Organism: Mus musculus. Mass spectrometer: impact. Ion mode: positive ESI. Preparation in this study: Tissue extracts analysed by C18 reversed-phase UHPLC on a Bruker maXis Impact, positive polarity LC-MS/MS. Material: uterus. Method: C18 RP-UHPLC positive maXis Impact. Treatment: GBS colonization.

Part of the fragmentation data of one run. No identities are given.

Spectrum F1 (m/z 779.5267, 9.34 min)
m/z 184.0711|100  779.5281|81  776.5067|25  777.5627|16  776.1681|16  776.8508|14  146.9787|12  777.1722|8  185.0740|8  723.4937|6  777.4871|5  761.4971|5  599.4892|5  722.5464|5.

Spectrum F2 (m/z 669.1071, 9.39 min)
m/z 669.1071|100  311.2911|42  283.2609|27  226.9488|16  312.2969|12  158.9624|10  666.4165|7.

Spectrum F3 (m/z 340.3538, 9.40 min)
m/z 340.3531|100  88.0771|15  338.3356|5.

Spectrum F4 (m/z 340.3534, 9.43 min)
m/z 340.3537|100  88.0759|16  338.3405|5.

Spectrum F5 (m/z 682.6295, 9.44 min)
m/z 311.2917|100  682.6269|45  398.3562|28  297.2765|27  312.2956|25  298.2766|15  399.3625|9  226.9476|8  216.9191|8  679.4601|7  680.4949|7  158.9623|6  184.0727|6  283.2579|6.

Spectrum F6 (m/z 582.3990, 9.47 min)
m/z 582.3972|100  158.9647|7  557.9996|4  226.9462|3  464.4086|3  173.1533|3.

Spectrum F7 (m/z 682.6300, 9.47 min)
m/z 311.2908|100  682.6290|54  297.2762|35  398.3549|28  312.2958|22  283.2578|15  298.2772|12  399.3599|10  679.4580|9  255.2289|8  226.9468|6  216.9176|6  158.9603|6  679.0983|5.

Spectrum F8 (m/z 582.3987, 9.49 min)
m/z 582.3970|100  158.9603|5  226.9462|4  243.9389|4.

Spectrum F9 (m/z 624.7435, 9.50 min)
m/z 622.0223|100  623.0255|18  539.9999|10  477.9830|4  558.0098|3  624.7437|2.

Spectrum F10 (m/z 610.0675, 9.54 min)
m/z 610.0692|100  184.0701|10  200.9514|7  310.3078|5  565.5541|4  327.3317|4  299.3008|4  184.8846|4  282.2696|4.

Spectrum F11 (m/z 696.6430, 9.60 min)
m/z 311.2902|100  696.6418|25  312.2935|21  313.2983|2.

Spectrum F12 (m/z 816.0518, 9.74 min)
m/z 184.0698|100  816.0514|39  207.9944|12  185.0721|6  605.5438|3  629.5402|3  813.5319|3  813.6252|3  146.9787|3  186.0744|3  628.5286|3  814.5457|2  812.5464|2  813.6823|2.

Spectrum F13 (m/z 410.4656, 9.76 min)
m/z 410.4649|100  186.2189|6  184.0685|4.

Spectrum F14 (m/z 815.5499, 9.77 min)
m/z 184.0702|100  815.5514|71  207.9939|16  185.0721|9  812.5323|4  812.5934|4  627.5278|4  628.5223|3  146.9785|3  226.9471|3  605.5482|3  606.5451|3  629.5302|3.

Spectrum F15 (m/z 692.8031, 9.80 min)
m/z 311.2891|100  312.2916|12  184.0699|5  226.9487|3.

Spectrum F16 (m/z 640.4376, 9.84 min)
m/z 640.4354|100  638.7390|17  311.2895|16  354.3292|16  226.9491|9  283.2528|8  216.9202|7  615.0668|7  159.1167|6  158.9569|6  638.6000|6  614.7368|6  265.9594|5.

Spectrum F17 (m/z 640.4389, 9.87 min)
m/z 640.4365|100  311.2889|8  638.5981|7  638.7393|6  283.2538|5  200.9489|5  354.3311|5  265.9594|4  355.3373|3  216.9186|3  88.0753|3  129.9861|3  352.7968|3.

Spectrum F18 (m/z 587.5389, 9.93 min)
m/z 587.5389|100  585.3862|25  585.7216|22  585.4671|4  226.9462|3  158.9603|2  585.0351|2.

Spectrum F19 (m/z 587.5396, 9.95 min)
m/z 587.5393|100  585.7202|20  585.3870|17  158.9600|6  226.9489|6  216.9188|4  585.4824|3  252.8713|2  320.8589|2  184.8864|2  218.9158|2  129.9840|2.

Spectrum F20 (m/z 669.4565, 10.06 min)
m/z 669.4600|100  226.9473|53  158.9604|23  283.2577|12  90.9751|10  311.2858|9  649.4338|7  197.9687|6  265.9609|6  649.0932|5  667.9299|5  129.9853|4.

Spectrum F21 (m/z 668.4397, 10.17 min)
m/z 668.4426|100  226.9474|49  158.9619|30  311.2903|8  90.9752|6  312.3008|4  265.9577|4  283.2533|4  666.1935|4  227.9528|4  243.9313|3  184.8823|3  294.9397|3.

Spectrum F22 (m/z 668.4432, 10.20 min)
m/z 668.4429|100  226.9474|41  158.9622|15  90.9768|10  311.2895|7  283.2562|6  265.9546|5  362.9189|3  129.9860|3.

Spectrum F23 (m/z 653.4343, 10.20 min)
m/z 653.4290|100  226.9471|27  158.9603|14  216.9220|12  265.9530|8  243.9401|8  651.4323|6  311.2849|5.

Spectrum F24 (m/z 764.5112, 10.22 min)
m/z 623.4954|100  624.4988|53  226.9473|24  184.0688|19  625.4976|14  761.1641|11  761.5060|10  313.2676|9  158.9618|9  239.2328|7  216.9216|7  760.8314|6  133.0986|5  95.0878|5.

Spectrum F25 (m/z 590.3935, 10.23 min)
m/z 590.3928|100  587.5407|60  588.5479|28  252.8690|12  216.9171|11  226.9465|9  320.8604|8  587.4471|5  588.4980|4  588.4092|4.

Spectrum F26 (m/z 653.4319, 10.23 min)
m/z 653.4297|100  226.9465|30  158.9616|18  216.9139|5  243.9366|4  129.9859|4.

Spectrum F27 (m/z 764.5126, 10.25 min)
m/z 623.4949|100  624.4993|51  226.9476|28  184.0687|16  625.5028|14  761.1660|12  385.2669|8  761.4996|8  354.2744|8  313.2718|7  216.9157|6  158.9612|6  265.9584|5  760.8207|5.

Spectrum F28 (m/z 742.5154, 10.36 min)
m/z 283.2585|100  742.5170|84  340.3170|36  311.2915|35  255.2271|34  312.2896|21  284.2632|17  226.9483|16  265.9579|12  368.3465|11  184.0697|10  618.5431|9  716.8181|6  256.2323|6.

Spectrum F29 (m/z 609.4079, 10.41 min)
m/z 609.4059|100  265.9562|13  129.9856|12  200.9478|11  158.9642|10  226.9456|10  252.8698|3  197.9685|3.

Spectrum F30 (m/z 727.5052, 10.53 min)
m/z 727.5005|100  648.5455|32  649.5484|13  216.9187|11  226.9473|9  158.9585|7  265.9590|6  725.5004|5  650.5316|4  724.4832|4.
